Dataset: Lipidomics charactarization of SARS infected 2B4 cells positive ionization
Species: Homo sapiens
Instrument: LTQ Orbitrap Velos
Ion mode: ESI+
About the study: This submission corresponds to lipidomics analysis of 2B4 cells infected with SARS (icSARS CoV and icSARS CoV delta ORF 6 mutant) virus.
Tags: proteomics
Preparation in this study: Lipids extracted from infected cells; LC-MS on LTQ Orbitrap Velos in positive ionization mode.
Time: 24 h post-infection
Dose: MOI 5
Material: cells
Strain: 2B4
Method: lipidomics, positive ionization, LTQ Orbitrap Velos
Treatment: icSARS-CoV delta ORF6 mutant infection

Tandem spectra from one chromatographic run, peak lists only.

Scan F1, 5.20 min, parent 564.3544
#	m/z	интенсивность
1	449.998	5
2	451.051	5
3	469.899	5
4	470.977	6
5	477.324	3
6	522.897	42
7	523.882	15
8	534.254	3
9	540.886	13
10	541.913	5
11	546.112	9
12	547.338	100

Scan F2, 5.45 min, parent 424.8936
#	m/z	интенсивность
1	158.949	100
2	311.028	7
3	330.911	9
4	383.900	8
5	387.976	3
6	389.078	3
7	406.152	17
8	407.095	29
9	408.083	6
10	416.415	8

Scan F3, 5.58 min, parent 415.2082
#	m/z	интенсивность
1	119.037	100
2	126.963	8
3	133.002	6
4	277.056	8
5	279.061	4
6	295.086	28
7	397.128	10
8	398.035	7
9	406.307	11

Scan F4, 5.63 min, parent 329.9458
#	m/z	интенсивность
1	163.080	4
2	253.997	10
3	270.202	5
4	286.090	5
5	288.936	34
6	299.239	3
7	311.191	26
8	312.070	100
9	313.046	21
10	321.214	8

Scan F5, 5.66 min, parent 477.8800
#	m/z	интенсивность
1	383.894	8
2	436.832	100
3	443.196	4
4	447.168	3
5	454.828	16
6	459.306	4
7	460.226	18
8	461.168	11
9	468.826	4

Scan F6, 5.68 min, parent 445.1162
#	m/z	интенсивность
1	158.880	8
2	340.981	6
3	350.919	4
4	403.854	11
5	427.185	9
6	428.148	5
7	429.073	100
8	436.780	13

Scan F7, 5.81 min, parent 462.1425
#	m/z	интенсивность
1	119.021	7
2	347.990	8
3	367.874	48
4	385.917	6
5	402.982	7
6	420.960	34
7	426.263	5
8	427.202	14
9	432.197	6
10	438.919	5
11	444.113	62
12	445.025	100
13	445.835	15
14	453.097	12

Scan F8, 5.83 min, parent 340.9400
#	m/z	интенсивность
1	195.165	16
2	227.073	8
3	246.983	14
4	265.017	7
5	271.128	42
6	277.083	8
7	295.242	9
8	305.265	12
9	322.178	34
10	323.217	100
11	324.026	29
12	325.036	8
13	326.097	12
14	331.312	28

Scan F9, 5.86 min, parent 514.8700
#	m/z	интенсивность
1	400.887	6
2	415.291	3
3	454.913	5
4	473.833	100
5	491.865	19
6	496.301	7
7	497.201	18
8	497.874	42
9	505.926	7

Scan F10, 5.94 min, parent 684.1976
#	m/z	интенсивность
1	91.057	13
2	149.043	39
3	167.053	9
4	221.082	35
5	225.040	38
6	239.093	17
7	281.051	10
8	285.008	33
9	299.059	13
10	326.872	7
11	341.015	50
12	355.067	26
13	359.025	100
14	400.984	8

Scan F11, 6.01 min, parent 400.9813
#	m/z	интенсивность
1	201.106	39
2	287.110	11
3	299.261	12
4	300.263	17
5	311.148	17
6	327.209	13
7	329.124	41
8	359.891	11
9	371.215	19
10	382.427	13
11	383.211	100
12	384.221	33
13	385.947	20
14	392.778	36

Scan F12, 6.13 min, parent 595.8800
#	m/z	интенсивность
1	482.072	9
2	502.146	5
3	503.176	3
4	543.056	4
5	554.830	100
6	561.363	6
7	565.174	5
8	572.919	15
9	577.249	15
10	578.244	58
11	578.919	65
12	586.215	5
13	586.998	12
14	587.947	5
